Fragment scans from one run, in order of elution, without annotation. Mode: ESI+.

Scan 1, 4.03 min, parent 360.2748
97.0653  11, 135.1098  11, 181.1581  17, 199.1699  15, 201.0584  13, 205.1595  11, 235.1403  11, 333.1404  11, 358.2601  49, 360.2744  100

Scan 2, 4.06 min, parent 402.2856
121.1062  9, 155.1425  21, 197.1188  11, 213.1141  10, 221.0766  10, 227.1283  12, 241.1809  11, 280.2381  10, 311.2383  11, 402.2849  100

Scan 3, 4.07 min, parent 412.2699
141.0769  51, 143.1055  49, 177.1331  64, 209.1505  94, 213.1587  75, 235.0964  49, 253.1989  80, 300.1227  68, 353.2108  54, 412.2667  100

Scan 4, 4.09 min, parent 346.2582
85.0449  20, 91.0536  16, 113.0569  14, 125.1299  14, 129.1108  13, 214.1468  13, 284.1926  13, 344.1378  13, 344.2384  17, 346.2569  100

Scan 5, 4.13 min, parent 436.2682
85.0261  8, 93.0700  6, 147.0841  6, 215.1404  5, 240.1469  5, 249.1125  7, 257.1536  8, 341.1699  6, 434.2209  8, 436.2709  100

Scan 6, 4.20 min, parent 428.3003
99.0828  18, 134.1070  12, 161.0992  13, 189.1594  13, 253.1876  12, 255.2122  18, 393.2791  12, 411.2798  26, 413.2894  15, 428.3004  100

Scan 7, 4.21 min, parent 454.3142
95.0452  28, 147.0800  30, 221.0737  27, 249.1667  27, 258.2351  28, 284.1456  30, 310.1607  28, 436.3095  43, 439.3014  29, 454.3124  100

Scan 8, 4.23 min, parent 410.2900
83.0839  9, 95.0487  9, 121.0997  11, 145.1052  12, 159.1211  9, 189.1617  9, 255.2080  19, 353.1763  18, 371.1322  9, 410.2906  100

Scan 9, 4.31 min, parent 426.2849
99.0815  5, 145.0536  5, 153.0904  6, 205.1597  6, 213.1647  5, 224.1704  6, 322.2221  9, 371.2403  5, 391.2997  5, 426.2841  100

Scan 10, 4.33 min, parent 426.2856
125.0993  23, 171.0825  25, 211.1421  25, 239.1638  25, 265.1787  30, 298.0631  26, 409.2632  38, 410.1998  23, 424.2213  25, 426.2879  100

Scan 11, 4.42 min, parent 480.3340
85.0296  10, 117.0665  9, 165.0897  11, 217.1240  9, 286.2074  10, 310.1786  9, 345.1733  12, 376.1753  9, 379.1747  9, 480.3320  100

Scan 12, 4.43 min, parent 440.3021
100.0427  16, 149.0953  16, 161.1322  16, 171.1184  19, 174.0827  17, 181.0912  22, 187.1557  17, 205.1454  22, 237.1716  16, 440.3012  100

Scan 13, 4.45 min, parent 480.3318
123.0449  14, 139.1090  11, 171.1133  12, 227.1348  12, 253.1944  13, 305.1383  11, 378.1440  11, 464.2824  17, 478.2876  22, 480.3316  100

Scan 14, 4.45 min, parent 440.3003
99.0805  12, 119.0833  13, 129.0679  18, 171.1185  18, 223.1662  17, 279.1928  13, 285.2186  12, 303.2337  19, 438.3084  18, 440.3005  100

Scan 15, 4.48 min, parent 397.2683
104.1071  44, 109.0658  51, 147.0785  44, 165.1285  52, 233.1901  49, 252.9511  47, 279.1403  45, 361.2560  51, 380.2621  74, 397.2675  100

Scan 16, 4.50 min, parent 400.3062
85.0285  9, 99.0791  9, 217.0654  8, 237.1852  9, 239.1295  8, 240.2346  11, 339.2133  9, 363.1769  9, 398.2952  16, 400.3055  100

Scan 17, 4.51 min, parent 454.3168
95.0509  6, 111.0478  6, 161.0661  6, 177.1277  9, 213.1112  8, 255.1622  6, 257.1957  6, 417.2755  7, 452.3024  9, 454.3163  100

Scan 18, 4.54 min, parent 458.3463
95.0861  21, 101.0551  22, 135.8655  19, 163.1252  21, 181.1340  21, 227.1246  21, 415.1987  21, 422.2649  23, 456.3311  99, 458.3475  100

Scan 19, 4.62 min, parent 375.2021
113.0591  100, 114.0641  10, 115.0734  11, 137.0567  10, 156.0938  12, 183.1769  11, 235.1946  10, 270.2433  16, 315.2181  13, 373.2822  25

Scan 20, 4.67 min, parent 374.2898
109.0656  13, 145.0493  14, 147.0817  12, 239.1792  16, 254.2060  17, 297.2133  18, 355.1092  16, 355.2671  40, 372.2704  21, 374.2915  100

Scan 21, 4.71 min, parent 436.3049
97.0665  17, 131.0883  19, 163.1142  16, 177.1225  11, 207.1293  11, 218.1137  12, 239.1996  11, 247.1118  14, 254.0946  15, 436.3034  100

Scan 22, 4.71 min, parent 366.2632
79.0445  15, 85.0273  17, 144.1099  16, 163.1504  17, 237.1527  14, 244.1001  17, 261.1489  15, 336.6570  17, 349.2054  14, 366.2625  100

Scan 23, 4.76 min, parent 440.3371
95.0876  6, 149.0614  6, 149.1003  6, 198.1046  5, 267.1566  6, 362.2588  6, 422.2589  7, 437.3022  6, 438.3150  15, 440.3365  100

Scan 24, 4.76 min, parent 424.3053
85.0138  21, 109.1009  21, 135.1262  22, 141.1316  23, 180.0155  24, 236.1821  24, 262.0094  22, 263.1259  29, 285.1708  25, 424.3047  100

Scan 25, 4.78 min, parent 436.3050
93.0658  3, 99.0820  6, 119.0874  5, 135.0792  5, 159.1181  4, 161.0965  4, 177.1255  12, 178.1316  4, 275.2054  4, 436.3066  100

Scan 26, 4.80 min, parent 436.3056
85.0612  64, 99.1007  94, 105.0924  74, 144.1335  90, 149.1294  96, 151.1443  79, 157.0814  86, 177.1676  100, 223.1781  60, 434.3447  77

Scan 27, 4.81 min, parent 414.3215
85.0476  40, 135.1469  23, 144.1134  17, 175.1778  17, 196.1694  17, 211.1400  23, 269.2520  17, 339.3323  34, 359.2561  19, 412.3941  100

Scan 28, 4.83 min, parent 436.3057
99.0702  69, 120.1171  67, 123.0753  76, 161.1639  65, 177.1667  64, 229.2529  65, 335.1775  71, 377.2950  60, 417.4043  65, 420.3882  100

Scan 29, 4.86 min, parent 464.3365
97.0989  23, 129.0545  23, 140.0714  22, 161.0970  21, 245.1567  26, 252.1247  20, 297.1796  22, 414.2940  28, 462.2508  40, 464.3371  100

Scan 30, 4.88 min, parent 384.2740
129.0365  14, 162.1256  14, 223.1609  14, 240.0946  14, 243.1841  14, 271.1168  16, 352.2546  26, 366.2616  15, 369.2940  15, 384.2761  100

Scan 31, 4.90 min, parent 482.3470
125.0990  15, 129.0906  15, 147.1184  27, 161.1475  14, 217.1946  17, 265.1100  14, 279.2341  23, 294.2459  16, 321.2397  13, 482.3456  100

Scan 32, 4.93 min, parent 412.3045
97.1036  8, 157.0482  7, 323.2272  7, 334.2250  8, 351.2158  8, 351.2457  8, 403.2827  9, 410.2499  8, 410.2909  19, 412.3057  100

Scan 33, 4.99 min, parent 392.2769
119.0900  19, 121.0671  16, 133.1014  20, 148.9934  17, 166.0919  16, 205.1542  22, 207.1443  26, 234.0844  18, 333.1920  23, 392.2822  100

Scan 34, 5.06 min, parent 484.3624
95.0877  6, 99.0829  5, 149.1708  5, 191.0407  5, 227.1317  4, 245.2257  5, 281.2481  7, 337.1767  4, 427.2951  4, 484.3630  100

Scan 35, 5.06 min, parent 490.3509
85.0284  13, 125.0900  13, 160.1756  14, 175.1512  15, 227.1918  13, 285.1842  18, 291.1848  16, 292.0963  14, 353.2301  13, 490.3517  100

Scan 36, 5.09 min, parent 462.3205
143.0778  8, 159.1159  10, 204.1791  8, 205.1221  9, 237.1342  8, 289.1504  21, 319.2159  11, 386.1195  8, 403.2435  22, 462.3181  100

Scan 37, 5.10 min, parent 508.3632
85.0359  6, 135.0818  13, 144.1040  7, 147.1246  6, 176.1458  7, 192.1594  6, 287.2386  8, 451.2773  7, 493.2635  9, 508.3620  100

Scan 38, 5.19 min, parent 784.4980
268.2633  12, 311.2249  7, 370.2953  100, 371.2989  24, 372.3069  2, 414.3245  2

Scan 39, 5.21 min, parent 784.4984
237.0579  8, 268.2628  44, 311.2201  10, 370.2924  100, 371.3212  54, 372.3268  12, 414.3158  11, 415.3223  8, 436.2972  8, 493.2159  8

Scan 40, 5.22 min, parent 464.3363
147.1200  15, 167.1042  15, 184.0860  15, 250.2525  14, 256.1496  14, 386.7190  25, 418.2597  20, 459.1596  15, 462.3551  15, 464.3359  100

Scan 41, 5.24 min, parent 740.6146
127.0600  18, 268.2661  46, 351.2755  17, 370.2937  100, 371.3081  22, 712.3862  19, 721.4551  19, 732.3610  17, 737.2952  17, 737.4294  21

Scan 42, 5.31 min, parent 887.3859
184.0727  18, 193.1357  20, 239.1354  18, 253.0676  23, 383.1488  21, 473.1191  20, 539.2396  19, 546.2917  21, 657.2647  19, 887.3872  100

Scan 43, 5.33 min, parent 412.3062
95.0851  11, 129.0702  8, 139.1089  9, 141.1268  8, 146.0544  9, 157.0905  7, 211.1009  7, 223.1396  7, 410.2268  9, 412.3041  100

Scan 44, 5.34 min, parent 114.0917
87.0381  22, 114.0913  100

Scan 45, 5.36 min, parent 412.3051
95.0854  12, 96.0889  8, 137.1313  11, 162.1133  10, 193.1967  10, 196.0888  9, 211.2079  15, 286.2681  9, 410.2954  10, 412.3064  100

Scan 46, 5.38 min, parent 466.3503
95.0868  14, 99.0987  15, 101.0991  13, 141.0911  15, 144.0977  14, 157.1220  20, 187.1464  13, 215.1665  19, 287.1411  13, 466.3547  100

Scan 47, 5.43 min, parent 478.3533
119.0835  20, 127.1163  13, 129.0749  12, 171.1214  23, 185.1352  12, 201.1409  13, 206.1224  13, 341.2117  12, 431.2135  13, 478.3531  100

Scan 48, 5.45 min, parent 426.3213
123.1178  11, 135.1137  13, 139.1102  11, 191.1792  14, 234.1238  15, 239.2433  12, 258.2484  17, 369.1978  11, 378.2719  12, 426.3219  100

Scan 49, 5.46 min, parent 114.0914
114.0915  100

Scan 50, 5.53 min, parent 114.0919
86.0970  17, 99.1287  16, 114.0929  100

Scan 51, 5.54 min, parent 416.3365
85.0230  22, 93.0697  26, 96.0558  26, 150.0966  22, 202.1644  22, 257.1264  29, 286.0966  25, 307.1490  23, 414.3197  36, 416.3358  100

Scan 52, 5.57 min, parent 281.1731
151.1504  12, 161.1324  12, 165.1299  16, 181.1236  12, 195.1893  12, 215.1832  15, 237.1474  13, 245.2036  11, 259.0204  13, 281.1718  100

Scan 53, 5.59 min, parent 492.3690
107.0863  23, 123.0449  25, 124.0853  29, 149.0638  27, 163.1178  23, 167.1045  29, 233.0829  24, 307.1629  23, 490.3037  24, 492.3711  100

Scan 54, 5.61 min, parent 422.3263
85.0303  14, 147.1201  7, 158.0805  7, 173.1503  10, 174.1616  8, 239.1446  7, 320.2916  10, 358.6781  10, 420.3154  10, 422.3274  100

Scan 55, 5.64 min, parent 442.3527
85.0300  13, 97.1049  9, 115.1071  4, 145.0515  5, 165.1659  4, 246.2372  4, 423.3277  10, 440.3384  8, 440.3543  10, 442.3539  100

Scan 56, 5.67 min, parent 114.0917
113.3753  4, 114.0923  100

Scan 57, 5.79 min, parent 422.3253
127.1160  22, 151.1130  19, 161.1170  17, 220.0890  19, 263.1580  20, 319.1582  17, 379.0427  19, 405.1643  25, 414.2943  19, 422.3268  100

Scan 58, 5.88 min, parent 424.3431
85.0200  10, 91.0537  10, 123.1177  9, 144.1091  8, 213.1108  10, 255.1214  11, 284.1425  7, 380.1525  8, 405.1589  15, 424.3434  100

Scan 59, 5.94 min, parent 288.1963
87.0791  19, 95.0901  37, 139.0950  20, 148.1117  57, 149.1156  45, 167.1473  35, 178.1315  20, 211.0114  21, 271.2372  19, 288.1978  100

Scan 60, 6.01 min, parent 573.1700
177.1497  5, 227.1352  5, 233.0882  5, 293.1700  5, 363.2646  6, 400.2457  5, 566.9414  5, 570.3607  6, 570.4462  5, 573.1763  100

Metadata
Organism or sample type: Homo sapiens
Mass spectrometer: maXis
Clinical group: healthy
Method: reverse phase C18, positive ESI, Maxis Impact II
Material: skin swab, armpit
Time: Week 10
Title: Lululemon clothes study
MassIVE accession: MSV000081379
